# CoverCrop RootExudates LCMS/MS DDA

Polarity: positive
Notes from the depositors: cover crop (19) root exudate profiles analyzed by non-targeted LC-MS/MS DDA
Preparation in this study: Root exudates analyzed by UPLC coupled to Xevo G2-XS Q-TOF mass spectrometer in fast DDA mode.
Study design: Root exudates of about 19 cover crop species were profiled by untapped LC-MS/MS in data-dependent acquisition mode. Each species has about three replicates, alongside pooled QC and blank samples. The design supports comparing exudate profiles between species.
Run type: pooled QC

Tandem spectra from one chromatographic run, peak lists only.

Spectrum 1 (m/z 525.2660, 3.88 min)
112.1128 = 38,
135.0856 = 75,
201.1122 = 70,
225.0502 = 49,
232.1065 = 30,
236.1203 = 52,
247.1005 = 30,
264.0830 = 76,
276.1930 = 52,
278.1653 = 37,
292.0634 = 32,
295.1517 = 63,
297.0946 = 37,
309.0994 = 60,
310.0376 = 30,
314.1751 = 33,
327.1094 = 68,
327.2601 = 30,
335.1673 = 40,
340.2456 = 41,
347.0893 = 41,
347.1276 = 33,
357.1764 = 30,
395.1479 = 33,
408.1840 = 100,
442.9927 = 35,
447.4987 = 60,
451.1043 = 32,
458.2701 = 38,
463.6994 = 40,
480.2443 = 32,
485.1314 = 32,
489.2704 = 41,
508.1521 = 48,
508.2997 = 44,
509.1110 = 81

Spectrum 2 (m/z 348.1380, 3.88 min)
70.0660 = 4,
86.0723 = 9,
87.0797 = 25,
112.0871 = 3,
159.0319 = 27,
174.0548 = 100,
175.0592 = 6,
201.0992 = 3

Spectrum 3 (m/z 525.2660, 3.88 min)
98.0973 = 49,
158.1155 = 56,
174.0603 = 59,
197.0467 = 68,
211.0577 = 49,
244.1969 = 49,
246.1839 = 73,
258.0161 = 54,
264.1270 = 49,
296.9659 = 59,
297.1751 = 49,
298.0476 = 56,
303.1030 = 49,
308.0170 = 49,
312.1169 = 49,
316.1700 = 54,
322.0981 = 49,
327.1244 = 93,
330.1244 = 49,
344.1725 = 49,
354.0597 = 80,
363.9604 = 49,
364.0086 = 93,
364.0973 = 100,
389.0586 = 49,
396.2575 = 51,
402.2137 = 66,
405.1049 = 59,
409.2613 = 63,
415.0472 = 71,
418.1902 = 51,
428.1987 = 54,
444.4939 = 66,
447.0677 = 51,
451.2115 = 51,
497.1393 = 80

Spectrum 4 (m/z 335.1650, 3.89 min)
83.0875 = 43,
98.9901 = 53,
100.0208 = 100,
126.0943 = 44,
131.0402 = 46,
135.1141 = 43,
136.0904 = 35,
151.1015 = 54,
157.0986 = 37,
158.9432 = 72,
165.0911 = 68,
166.0554 = 88,
166.0899 = 49,
167.1108 = 47,
175.0597 = 37,
185.1031 = 92,
189.1129 = 40,
190.0624 = 68,
191.1617 = 41,
199.1199 = 75,
204.1018 = 51,
208.1418 = 68,
215.0413 = 38,
234.1231 = 43,
236.0121 = 44,
236.0366 = 41,
238.0932 = 38,
242.1472 = 38,
246.0491 = 34,
252.1263 = 34,
257.1407 = 40,
263.1212 = 44,
290.1384 = 35,
291.1577 = 35,
295.1076 = 37,
313.0463 = 43

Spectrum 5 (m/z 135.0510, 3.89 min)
66.0444 = 5,
77.0383 = 24,
77.0439 = 55,
78.0458 = 3,
79.0525 = 17,
79.1108 = 4,
80.0595 = 4,
81.0361 = 8,
91.0504 = 7,
91.0549 = 19,
91.0617 = 7,
93.0515 = 4,
95.0353 = 3,
95.0519 = 3,
105.0690 = 3,
107.0474 = 100,
107.0557 = 54,
107.0880 = 4,
108.0497 = 3,
108.0546 = 3,
115.0565 = 8,
116.0516 = 4,
119.0525 = 6,
119.0569 = 10,
120.0585 = 8

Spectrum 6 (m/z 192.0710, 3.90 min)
68.9853 = 3,
79.0559 = 3,
93.0451 = 3,
103.0543 = 5,
106.0616 = 3,
106.0691 = 11,
107.0737 = 25,
108.0819 = 41,
109.0878 = 4,
110.1009 = 4,
132.0801 = 4,
134.0618 = 41,
136.1101 = 3,
149.0770 = 9,
149.0877 = 37,
150.0926 = 100,
151.0930 = 7,
151.1032 = 13,
174.0923 = 6,
174.1000 = 4

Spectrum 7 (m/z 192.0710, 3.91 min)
68.9814 = 4,
106.0678 = 14,
107.0744 = 32,
108.0801 = 47,
108.0880 = 10,
111.0559 = 9,
117.0620 = 3,
132.0824 = 12,
134.0606 = 47,
135.0628 = 7,
135.0720 = 4,
149.0833 = 71,
150.0920 = 100,
151.0573 = 3,
151.0935 = 6,
174.0902 = 12

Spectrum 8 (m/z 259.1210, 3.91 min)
77.0426 = 49,
78.0358 = 29,
87.9709 = 29,
91.0402 = 35,
91.0572 = 41,
92.0556 = 29,
105.0668 = 43,
109.8544 = 100,
110.0944 = 29,
116.0571 = 41,
119.0527 = 38,
121.0255 = 34,
122.0302 = 37,
125.0576 = 31,
131.0902 = 46,
132.9999 = 29,
135.1105 = 29,
136.9328 = 41,
141.0498 = 54,
141.0938 = 56,
159.0804 = 59,
164.0737 = 56,
173.9901 = 35,
178.0883 = 35,
181.0825 = 32,
185.0060 = 40,
187.1183 = 32,
197.0639 = 43,
199.0830 = 35,
201.1145 = 34,
209.0987 = 35,
216.1146 = 47,
225.1597 = 43,
241.1372 = 35,
242.0441 = 40,
242.1610 = 47

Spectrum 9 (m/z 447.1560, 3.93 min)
120.0840 = 28,
137.0641 = 22,
178.1300 = 23,
185.0490 = 21,
198.1259 = 29,
202.1334 = 21,
233.1138 = 27,
236.1129 = 32,
239.0891 = 21,
242.1224 = 36,
242.9638 = 21,
261.0869 = 31,
265.0977 = 22,
267.1110 = 24,
274.9014 = 39,
279.0471 = 21,
279.1098 = 32,
305.1254 = 21,
310.0817 = 28,
315.6594 = 25,
318.1113 = 29,
336.2267 = 22,
337.1461 = 25,
341.1566 = 21,
353.2472 = 21,
355.1679 = 33,
369.2828 = 22,
370.0707 = 36,
373.7064 = 25,
384.4454 = 32,
388.1280 = 36,
389.1716 = 26,
402.1348 = 22,
403.2403 = 29,
430.1387 = 21,
430.2979 = 100

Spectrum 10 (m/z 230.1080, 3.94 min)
57.0305 = 8,
67.0575 = 10,
83.0874 = 10,
84.0446 = 18,
84.0509 = 9,
85.0293 = 100,
85.0352 = 43,
86.0375 = 8,
91.0534 = 8,
93.0749 = 6,
100.1123 = 15,
100.1178 = 7,
102.0543 = 16,
102.0598 = 19,
103.9442 = 12,
107.0599 = 7,
108.0816 = 6,
109.0710 = 13,
128.9346 = 12,
132.0881 = 10,
147.0947 = 10,
148.0848 = 24,
149.0895 = 7,
155.0018 = 7,
155.0721 = 7,
158.0741 = 11,
160.0869 = 7,
168.1385 = 7,
171.0374 = 7,
175.1573 = 7,
184.0897 = 8,
184.1221 = 8,
184.1336 = 34,
185.1389 = 7,
187.1308 = 19,
202.0876 = 7

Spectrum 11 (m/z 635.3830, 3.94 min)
103.0381 = 32,
104.1071 = 31,
120.0881 = 82,
140.0682 = 38,
160.1114 = 41,
200.0742 = 46,
226.1496 = 35,
244.0298 = 29,
270.0661 = 28,
304.1575 = 28,
357.0875 = 35,
367.1866 = 100,
377.0103 = 44,
378.2346 = 28,
397.2207 = 29,
405.1035 = 31,
408.0864 = 57,
409.9934 = 35,
410.0057 = 29,
431.0793 = 29,
448.0748 = 31,
453.0924 = 28,
463.1412 = 34,
508.2574 = 29,
510.1138 = 43,
515.7555 = 78,
543.2536 = 29,
574.2610 = 29,
574.3087 = 29,
576.3863 = 41,
589.0941 = 29,
594.1702 = 29,
600.3269 = 46,
615.2047 = 37,
624.2568 = 31,
633.2631 = 35

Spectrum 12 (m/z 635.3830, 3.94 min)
106.0367 = 5,
129.1060 = 4,
141.0890 = 4,
173.0872 = 5,
196.1312 = 4,
211.1501 = 7,
235.0339 = 7,
268.2072 = 6,
282.0840 = 6,
283.1801 = 7,
296.1320 = 6,
304.1741 = 7,
305.0610 = 5,
337.0973 = 4,
341.1586 = 4,
345.1721 = 4,
351.1821 = 5,
365.1215 = 5,
373.1347 = 4,
383.1612 = 5,
389.6921 = 5,
399.1493 = 6,
427.2751 = 5,
444.9689 = 9,
455.0412 = 4,
495.7209 = 4,
496.1675 = 4,
550.1768 = 7,
572.2488 = 4,
576.1612 = 5,
577.1467 = 7,
589.2144 = 4,
605.6960 = 4,
617.3619 = 5,
618.4088 = 8,
635.3868 = 100

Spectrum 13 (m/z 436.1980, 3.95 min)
116.1107 = 12,
133.1021 = 10,
167.0046 = 7,
172.1466 = 79,
173.1593 = 13,
195.0798 = 13,
198.0901 = 11,
198.1267 = 11,
205.0907 = 8,
206.1635 = 7,
207.1216 = 8,
217.0993 = 13,
221.0912 = 7,
226.0843 = 12,
227.0867 = 10,
228.1672 = 7,
234.0000 = 10,
237.0935 = 27,
241.0368 = 9,
247.0832 = 8,
259.1383 = 7,
265.0872 = 100,
298.1148 = 7,
315.0785 = 7,
322.1381 = 11,
329.1640 = 7,
336.1683 = 24,
347.1470 = 14,
348.1220 = 29,
348.1413 = 15,
349.1291 = 9,
377.1882 = 7,
395.1836 = 7,
395.1963 = 19,
418.0655 = 7,
419.2279 = 7

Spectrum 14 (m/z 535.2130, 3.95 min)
135.0844 = 36,
137.0557 = 54,
140.0399 = 73,
169.0455 = 43,
196.0829 = 55,
212.1049 = 36,
217.1441 = 52,
219.0859 = 33,
257.0841 = 51,
259.1194 = 39,
267.0780 = 37,
295.1331 = 33,
307.0265 = 33,
309.1420 = 37,
325.1525 = 54,
334.1681 = 31,
343.1596 = 36,
344.9657 = 31,
354.2393 = 42,
373.1822 = 100,
378.0999 = 64,
389.1735 = 36,
414.1068 = 60,
418.0677 = 31,
418.1632 = 45,
439.1293 = 36,
449.1702 = 37,
462.1807 = 67,
475.2433 = 45,
477.1850 = 66,
477.1985 = 66,
482.3306 = 39,
489.0869 = 39,
500.1978 = 63,
518.2321 = 36,
527.1957 = 34

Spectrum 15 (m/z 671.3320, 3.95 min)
140.0674 = 35,
221.1305 = 63,
249.0824 = 39,
251.1096 = 42,
277.1192 = 72,
287.2261 = 40,
300.0649 = 58,
314.0820 = 40,
336.1031 = 39,
345.0558 = 37,
351.0367 = 100,
361.7462 = 46,
364.1399 = 35,
369.1909 = 44,
380.1630 = 33,
407.0970 = 39,
417.0662 = 49,
457.2436 = 40,
458.2021 = 44,
464.2157 = 60,
473.1856 = 37,
475.0984 = 39,
490.5766 = 33,
520.9533 = 56,
525.1259 = 35,
531.0621 = 44,
539.1600 = 35,
549.2282 = 63,
583.2976 = 42,
585.0988 = 42,
600.0336 = 60,
601.2270 = 35,
612.7938 = 68,
636.3823 = 61,
650.2802 = 58,
654.1045 = 58

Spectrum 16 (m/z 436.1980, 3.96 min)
121.1088 = 14,
130.0454 = 12,
139.0727 = 11,
141.0546 = 10,
155.1307 = 12,
172.1454 = 87,
175.1234 = 10,
193.0529 = 13,
198.1240 = 35,
199.0728 = 11,
207.1206 = 12,
237.0898 = 19,
241.0331 = 21,
247.0766 = 13,
265.0809 = 26,
265.0937 = 43,
294.0997 = 19,
297.1168 = 10,
298.7804 = 11,
311.0900 = 14,
315.2228 = 12,
323.1495 = 12,
332.0036 = 12,
339.1830 = 11,
348.1223 = 100,
349.1218 = 47,
355.1133 = 12,
357.2891 = 15,
364.7121 = 12,
373.1607 = 11,
385.2933 = 20,
391.1923 = 12,
392.1613 = 11,
418.2557 = 13,
419.1953 = 22,
419.2605 = 12

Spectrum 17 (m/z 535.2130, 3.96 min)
83.0599 = 30,
149.0988 = 25,
173.0603 = 35,
175.1286 = 28,
194.8864 = 80,
211.0639 = 30,
238.1568 = 25,
252.1807 = 25,
253.1638 = 64,
269.1302 = 25,
280.1283 = 27,
283.1043 = 33,
290.9811 = 31,
301.0847 = 38,
320.0816 = 25,
356.1281 = 26,
357.0554 = 28,
385.1045 = 28,
413.9367 = 27,
416.1683 = 35,
420.0318 = 33,
422.2191 = 37,
426.4253 = 32,
428.7007 = 25,
429.4574 = 100,
436.0551 = 30,
451.6577 = 30,
457.2064 = 30,
458.8442 = 30,
477.2195 = 38,
478.1668 = 26,
482.7171 = 56,
489.3377 = 27,
508.3105 = 30,
517.3095 = 61,
518.1949 = 28

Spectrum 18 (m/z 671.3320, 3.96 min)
89.0592 = 65,
104.1120 = 44,
183.1214 = 86,
223.0989 = 77,
259.1743 = 51,
268.0938 = 42,
298.1508 = 100,
331.0755 = 51,
337.0856 = 42,
355.1236 = 42,
366.2052 = 51,
379.1076 = 67,
380.1591 = 60,
436.1376 = 47,
453.1128 = 49,
462.0511 = 42,
532.2064 = 49,
551.2993 = 86,
576.2569 = 47,
593.1954 = 86,
608.2873 = 47,
632.1339 = 72,
636.3603 = 42,
644.1969 = 49,
659.7664 = 42,
663.9265 = 67,
667.3365 = 65

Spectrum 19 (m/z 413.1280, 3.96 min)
99.0589 = 44,
100.1133 = 100,
114.0920 = 56,
117.1513 = 24,
119.0874 = 47,
134.0939 = 28,
147.0908 = 42,
156.1009 = 32,
167.1212 = 24,
184.1314 = 26,
208.0968 = 39,
212.2151 = 43,
213.0588 = 26,
213.1838 = 36,
213.1917 = 45,
230.0665 = 42,
230.2271 = 71,
230.2385 = 46,
233.0615 = 100,
245.0977 = 28,
249.1281 = 34,
265.2366 = 47,
270.0834 = 29,
282.2704 = 26,
310.1629 = 26,
315.0916 = 26,
329.1813 = 25,
332.0838 = 61,
332.1917 = 26,
351.2149 = 36,
378.3220 = 81,
379.3114 = 40,
395.2719 = 25,
395.3483 = 30,
396.1058 = 44,
396.3213 = 59

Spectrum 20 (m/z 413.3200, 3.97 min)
100.1098 = 36,
112.1145 = 31,
114.0971 = 40,
118.1230 = 21,
136.0735 = 25,
137.0273 = 26,
151.0747 = 21,
166.1264 = 21,
167.1263 = 21,
172.0394 = 22,
186.1175 = 26,
196.1715 = 52,
199.1113 = 34,
207.0758 = 21,
208.0425 = 23,
212.2217 = 26,
213.0858 = 20,
213.2005 = 75,
221.1375 = 21,
223.1451 = 23,
228.0804 = 21,
259.0835 = 36,
268.1042 = 36,
269.1030 = 30,
282.2480 = 48,
296.1980 = 23,
332.2092 = 28,
345.1764 = 41,
350.1134 = 34,
378.3086 = 34,
396.1489 = 22,
396.3019 = 37,
396.3304 = 100,
397.1336 = 50,
397.2141 = 24,
397.3365 = 41

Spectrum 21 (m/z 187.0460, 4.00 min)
73.9465 = 4,
91.0568 = 8,
97.9711 = 5,
107.0435 = 3,
107.0480 = 12,
115.0554 = 100,
116.0620 = 15,
117.0672 = 4,
127.0522 = 7,
128.0598 = 7,
129.0642 = 4,
129.0720 = 16,
131.0468 = 9,
131.0534 = 8,
131.0868 = 7,
132.0481 = 4,
132.0830 = 4,
139.0556 = 5,
141.0522 = 4,
141.0629 = 7,
141.0733 = 29,
143.0670 = 4,
144.0555 = 44,
144.0738 = 9,
144.0915 = 6,
146.0662 = 4,
147.0857 = 3,
151.0550 = 6,
152.0668 = 3,
157.0646 = 4,
157.1306 = 4,
159.0453 = 7,
160.0486 = 8,
160.1118 = 4,
171.0388 = 4,
172.0858 = 8

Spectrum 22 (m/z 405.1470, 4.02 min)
91.0568 = 14,
100.1123 = 21,
119.0854 = 15,
120.0886 = 59,
122.0202 = 17,
141.0673 = 34,
151.0794 = 17,
177.0592 = 20,
178.1298 = 21,
191.0231 = 14,
223.0450 = 15,
228.0890 = 15,
231.0781 = 18,
236.1507 = 24,
239.0771 = 15,
243.1393 = 34,
243.1587 = 45,
262.0125 = 17,
263.0572 = 17,
273.0466 = 19,
275.1088 = 24,
303.1449 = 31,
307.0327 = 14,
317.2347 = 19,
318.0558 = 15,
324.1560 = 17,
343.1740 = 15,
346.9979 = 21,
347.1723 = 100,
348.1851 = 14,
364.0936 = 21,
364.1339 = 17,
365.0027 = 17,
371.2501 = 15,
387.2734 = 14,
388.2259 = 15

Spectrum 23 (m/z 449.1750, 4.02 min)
102.0548 = 44,
112.1123 = 73,
125.0274 = 92,
148.0960 = 69,
171.0756 = 42,
175.0871 = 54,
181.0462 = 54,
204.9790 = 42,
230.0813 = 46,
239.1345 = 58,
250.1482 = 44,
259.1655 = 42,
261.1295 = 58,
265.0978 = 50,
268.9639 = 75,
277.1562 = 46,
278.2171 = 42,
281.1550 = 52,
285.1444 = 46,
289.0399 = 48,
296.0878 = 81,
299.1747 = 42,
308.1807 = 79,
309.0460 = 42,
309.0600 = 52,
338.8846 = 62,
349.2050 = 100,
366.1143 = 56,
367.1776 = 65,
388.2049 = 56,
389.1259 = 44,
389.2630 = 44,
407.2049 = 54,
427.1638 = 44,
430.2670 = 52,
432.2397 = 50

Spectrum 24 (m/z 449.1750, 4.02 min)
84.0772 = 26,
100.0721 = 27,
130.0506 = 64,
135.1158 = 37,
142.0863 = 26,
189.0265 = 36,
189.1195 = 27,
189.1664 = 27,
191.0263 = 27,
212.1118 = 27,
239.1322 = 28,
260.0995 = 33,
275.1083 = 27,
287.1453 = 37,
291.1726 = 28,
304.1767 = 33,
314.1544 = 42,
319.1552 = 31,
326.1556 = 27,
328.0082 = 32,
329.0106 = 77,
329.1975 = 27,
342.1603 = 49,
350.0469 = 46,
350.1405 = 33,
354.6828 = 29,
363.1264 = 28,
374.2848 = 100,
375.0542 = 37,
382.9567 = 36,
387.2027 = 73,
387.2163 = 49,
389.1782 = 47,
405.2008 = 33,
434.8004 = 33,
445.0068 = 45

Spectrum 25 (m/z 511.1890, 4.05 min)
70.0681 = 44,
123.0526 = 49,
145.0170 = 37,
159.0851 = 35,
173.1011 = 42,
184.0738 = 63,
191.0668 = 35,
204.0028 = 39,
217.1323 = 46,
222.0510 = 37,
238.9623 = 39,
254.1394 = 44,
255.1152 = 75,
259.0884 = 44,
259.1287 = 97,
267.0659 = 44,
300.1443 = 39,
313.1214 = 42,
318.0727 = 81,
331.1701 = 61,
336.0860 = 40,
337.1719 = 37,
346.1782 = 72,
357.9147 = 53,
362.1625 = 75,
370.0860 = 40,
382.1762 = 47,
438.2260 = 40,
449.2332 = 40,
457.1559 = 72,
469.1765 = 72,
475.1188 = 44,
476.0392 = 39,
493.2135 = 77,
494.0949 = 54,
494.2477 = 100

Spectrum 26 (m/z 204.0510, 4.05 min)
81.9606 = 5,
83.0829 = 5,
91.0558 = 6,
101.0399 = 7,
106.0620 = 5,
107.0717 = 11,
108.0678 = 5,
110.0855 = 6,
115.0550 = 16,
116.0713 = 8,
117.0412 = 7,
118.0675 = 4,
119.0909 = 6,
120.0434 = 13,
122.0972 = 100,
123.0963 = 9,
125.0304 = 6,
128.0628 = 4,
129.0743 = 6,
130.0801 = 5,
131.0839 = 6,
142.0673 = 5,
144.0583 = 10,
145.0630 = 4,
146.0545 = 4,
148.0210 = 4,
149.0201 = 4,
149.1064 = 8,
163.1119 = 4,
186.0576 = 5,
186.9740 = 4,
187.0440 = 5,
187.0549 = 9,
189.0953 = 10,
202.0625 = 5,
202.0741 = 5

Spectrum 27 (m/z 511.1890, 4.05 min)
69.0352 = 33,
83.0135 = 30,
109.0325 = 30,
109.0698 = 25,
121.0215 = 25,
140.1054 = 28,
155.0463 = 27,
159.1227 = 27,
166.1224 = 25,
175.0437 = 100,
177.1124 = 27,
179.1432 = 27,
180.0624 = 25,
186.1115 = 26,
188.1509 = 31,
208.1198 = 35,
219.1049 = 25,
239.0590 = 25,
339.0822 = 28,
356.2141 = 61,
358.2645 = 51,
378.9910 = 33,
382.0283 = 30,
412.7061 = 28,
420.2351 = 35,
424.1337 = 57,
429.1448 = 31,
440.6718 = 35,
447.1876 = 36,
453.3449 = 28,
462.0203 = 28,
468.2392 = 26,
471.4049 = 59,
476.1942 = 31,
493.3298 = 26,
494.2115 = 44

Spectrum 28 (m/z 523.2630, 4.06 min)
114.0927 = 49,
138.0904 = 34,
151.0083 = 47,
182.0946 = 40,
188.0770 = 34,
201.1509 = 47,
209.0478 = 36,
220.0617 = 38,
239.1455 = 34,
245.0766 = 55,
255.0463 = 36,
257.0876 = 57,
276.1523 = 40,
279.1616 = 43,
283.1261 = 62,
293.1496 = 100,
328.1822 = 51,
332.1309 = 55,
338.2421 = 49,
359.1350 = 70,
364.1060 = 38,
366.1213 = 38,
367.1361 = 40,
372.1673 = 38,
393.6917 = 92,
413.2393 = 45,
437.2236 = 38,
447.1830 = 40,
463.2491 = 79,
475.0784 = 45,
477.2659 = 45,
478.2296 = 40,
480.2495 = 38,
493.2598 = 42,
506.2114 = 36,
506.2600 = 74

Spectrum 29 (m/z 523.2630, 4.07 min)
135.0792 = 62,
145.0765 = 51,
179.0916 = 56,
196.1312 = 90,
201.1167 = 51,
217.9928 = 62,
220.9892 = 69,
223.1477 = 67,
245.1304 = 51,
251.1715 = 100,
261.0708 = 49,
267.0497 = 46,
277.1293 = 79,
285.1078 = 59,
294.0793 = 51,
300.0901 = 59,
308.1097 = 49,
308.1357 = 100,
311.1590 = 62,
326.7089 = 59,
362.1220 = 79,
377.1392 = 62,
394.2291 = 64,
395.2514 = 51,
401.9582 = 67,
409.2562 = 62,
413.7923 = 51,
420.4818 = 67,
431.4737 = 54,
460.2190 = 54,
461.1867 = 62,
463.1623 = 51,
463.2456 = 85,
470.1289 = 79,
484.0502 = 51,
488.2834 = 54

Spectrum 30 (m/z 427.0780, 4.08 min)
84.0423 = 18,
98.0847 = 18,
103.0583 = 20,
110.0695 = 18,
130.0457 = 18,
140.0735 = 33,
152.0839 = 18,
153.0159 = 21,
156.0681 = 27,
162.1211 = 20,
185.1684 = 17,
197.0529 = 20,
208.1411 = 48,
217.0909 = 21,
220.1894 = 18,
226.9702 = 24,
227.2051 = 54,
228.1699 = 28,
228.1863 = 100,
230.0600 = 18,
231.1737 = 18,
253.0658 = 20,
259.0502 = 24,
259.9690 = 20,
265.1320 = 38,
281.0976 = 28,
312.1460 = 35,
328.2224 = 18,
337.1014 = 18,
338.1834 = 33,
367.1647 = 20,
379.1823 = 22,
382.2641 = 19,
409.1985 = 19,
410.1740 = 34,
413.2105 = 31

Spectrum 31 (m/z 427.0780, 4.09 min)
104.1084 = 28,
112.9901 = 29,
114.0939 = 29,
119.0905 = 37,
125.0011 = 31,
131.0475 = 26,
151.1211 = 28,
165.0916 = 29,
183.1015 = 36,
190.0924 = 26,
194.0479 = 37,
209.1125 = 50,
228.9865 = 26,
245.1012 = 44,
247.1289 = 50,
265.1418 = 100,
281.0425 = 29,
282.0042 = 49,
297.0421 = 41,
299.1260 = 46,
299.1385 = 28,
313.0816 = 44,
333.2762 = 31,
339.8966 = 51,
345.0529 = 31,
345.8543 = 26,
346.1412 = 35,
347.1020 = 64,
347.1204 = 31,
351.9538 = 76,
365.1243 = 28,
365.1805 = 30,
369.1839 = 57,
388.1084 = 36,
409.1113 = 30,
409.1631 = 26

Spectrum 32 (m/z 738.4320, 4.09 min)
197.1297 = 3,
211.1427 = 2,
293.1743 = 4,
294.1772 = 2,
307.0545 = 3,
307.3716 = 3,
310.1819 = 2,
381.0984 = 2,
407.2624 = 2,
411.2260 = 2,
429.2363 = 42,
429.2612 = 6,
430.2354 = 8,
430.3717 = 2,
433.0270 = 2,
462.0209 = 2,
479.1718 = 3,
506.1651 = 2,
532.0181 = 2,
542.3117 = 2,
583.0824 = 2,
589.0839 = 3,
599.1664 = 2,
599.6390 = 4,
601.3320 = 3,
614.4547 = 4,
619.3784 = 4,
619.4052 = 2,
620.3658 = 3,
620.3813 = 2,
662.5423 = 3,
678.5310 = 2,
678.9796 = 2,
686.0145 = 3,
703.2955 = 4,
738.4404 = 100

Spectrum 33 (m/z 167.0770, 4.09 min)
77.0438 = 34,
81.0713 = 11,
84.9381 = 6,
84.9597 = 100,
91.0502 = 4,
91.0575 = 14,
92.0513 = 3,
105.0760 = 3,
109.0645 = 7,
109.0693 = 5,
121.0599 = 3,
122.0663 = 4,
123.0763 = 3,
127.0532 = 10,
127.0599 = 3,
128.0504 = 3,
139.0381 = 4,
148.0202 = 3,
149.1007 = 3,
153.0387 = 3,
167.0802 = 9

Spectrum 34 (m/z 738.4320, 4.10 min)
120.0819 = 12,
222.9753 = 5,
300.0902 = 15,
322.9286 = 6,
341.1473 = 5,
401.1490 = 6,
421.1698 = 5,
425.1055 = 6,
429.2303 = 100,
429.2532 = 27,
429.2666 = 7,
430.2347 = 25,
458.0265 = 6,
528.2894 = 5,
558.1179 = 10,
588.1866 = 5,
606.3000 = 10,
625.3828 = 5,
638.3133 = 12,
640.1469 = 9,
647.4803 = 5,
654.3458 = 8,
658.0621 = 5,
664.1692 = 6,
669.0818 = 6,
684.1551 = 5,
685.7941 = 6,
694.3306 = 7,
695.1702 = 6,
695.8149 = 6,
713.3376 = 5,
720.2860 = 6,
720.3406 = 7,
722.1347 = 6,
724.4100 = 6,
738.4247 = 76

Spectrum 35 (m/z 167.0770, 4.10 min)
67.0583 = 13,
77.0387 = 13,
78.0499 = 6,
79.0540 = 5,
81.0703 = 10,
83.0862 = 4,
84.9590 = 100,
84.9652 = 59,
85.9679 = 4,
91.0525 = 16,
93.0696 = 5,
95.0848 = 11,
103.0556 = 4,
105.0714 = 18,
105.0760 = 9,
106.0692 = 5,
107.0902 = 35,
107.0974 = 12,
109.0658 = 4,
110.0756 = 7,
110.0816 = 6,
110.0936 = 4,
113.0408 = 6,
114.0439 = 5,
123.0839 = 11,
127.0531 = 9,
127.0597 = 13,
137.0797 = 4,
139.0546 = 4,
140.0529 = 7,
140.0650 = 4,
149.1025 = 4,
151.0390 = 6

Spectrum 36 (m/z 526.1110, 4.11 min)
70.0670 = 19,
135.0878 = 23,
146.0828 = 17,
148.0680 = 16,
151.0450 = 15,
207.0648 = 16,
211.0319 = 18,
238.0499 = 15,
249.1332 = 19,
253.0565 = 18,
263.0912 = 16,
293.1242 = 20,
295.0584 = 16,
295.1230 = 17,
298.1210 = 20,
311.0765 = 23,
326.1099 = 18,
344.1291 = 16,
358.0876 = 100,
359.0957 = 32,
359.1199 = 37,
379.1383 = 19,
383.0446 = 16,
384.2743 = 34,
397.1346 = 33,
399.0741 = 16,
411.1480 = 26,
433.1915 = 21,
437.1956 = 22,
454.7624 = 23,
474.9307 = 18,
482.2605 = 18,
486.3282 = 16,
508.2742 = 18,
516.2487 = 16,
517.7534 = 18

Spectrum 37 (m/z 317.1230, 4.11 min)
112.1115 = 32,
114.0945 = 9,
121.0276 = 20,
131.0545 = 8,
140.0772 = 10,
144.0798 = 14,
145.0977 = 12,
160.0432 = 22,
172.0402 = 28,
172.0638 = 13,
175.1040 = 12,
189.0645 = 12,
190.0491 = 21,
191.0155 = 9,
202.1018 = 15,
210.1130 = 10,
213.0897 = 16,
213.0987 = 22,
214.0139 = 11,
218.0559 = 13,
226.1331 = 19,
235.0722 = 16,
236.1299 = 14,
237.1485 = 15,
242.0932 = 9,
245.1337 = 12,
245.1433 = 18,
259.1034 = 12,
272.0902 = 12,
277.1020 = 30,
290.1279 = 18,
300.1673 = 14,
300.1978 = 100,
300.2180 = 11,
309.1847 = 16,
309.6803 = 10

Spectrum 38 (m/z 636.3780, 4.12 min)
126.0552 = 35,
140.0734 = 38,
185.1210 = 37,
189.0922 = 37,
209.1217 = 56,
213.1251 = 62,
218.1208 = 32,
237.1577 = 52,
265.1161 = 37,
287.0467 = 37,
287.0768 = 54,
341.0509 = 52,
343.1408 = 59,
347.1720 = 33,
363.0935 = 33,
402.2796 = 41,
428.2010 = 32,
432.2558 = 65,
434.1111 = 40,
446.1823 = 35,
450.1964 = 33,
458.2786 = 44,
500.5967 = 44,
511.7664 = 38,
519.0966 = 100,
524.1226 = 43,
526.5449 = 37,
528.1085 = 38,
543.7950 = 33,
552.2051 = 35,
574.9106 = 49,
575.6978 = 33,
576.2737 = 33,
595.2892 = 41,
600.1957 = 43,
606.4002 = 40

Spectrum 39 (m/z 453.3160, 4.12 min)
112.1130 = 3,
114.0981 = 8,
136.0909 = 6,
150.1386 = 4,
177.0943 = 4,
201.0555 = 8,
206.0754 = 3,
209.1675 = 22,
210.1461 = 7,
210.1756 = 4,
215.0668 = 8,
224.0630 = 5,
226.1919 = 10,
227.1774 = 8,
228.1604 = 21,
229.1671 = 5,
236.0665 = 7,
253.1435 = 3,
265.1419 = 5,
282.7139 = 3,
311.0817 = 5,
322.2516 = 40,
322.2716 = 12,
348.2257 = 4,
365.0337 = 4,
372.0339 = 4,
372.1853 = 4,
397.9833 = 6,
402.9477 = 8,
408.1774 = 3,
408.2831 = 4,
413.1204 = 6,
435.3338 = 100,
436.2335 = 3,
436.3357 = 23,
449.2126 = 4

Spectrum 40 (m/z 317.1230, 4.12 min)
112.1088 = 23,
112.1158 = 56,
121.0311 = 35,
121.0965 = 17,
123.0802 = 8,
136.1108 = 11,
140.0331 = 8,
160.0420 = 14,
164.0819 = 10,
169.1055 = 9,
171.0886 = 21,
172.0438 = 35,
189.0637 = 30,
190.0479 = 12,
190.1279 = 9,
194.1039 = 8,
213.0706 = 17,
218.0454 = 10,
231.1080 = 17,
231.8634 = 8,
235.0662 = 8,
235.0760 = 9,
236.1376 = 27,
237.1443 = 9,
245.1340 = 18,
246.1503 = 14,
248.9726 = 9,
266.1455 = 13,
267.1127 = 10,
271.1875 = 18,
275.1181 = 12,
276.1538 = 22,
277.1087 = 100,
300.1822 = 19,
300.1950 = 27,
300.2079 = 14
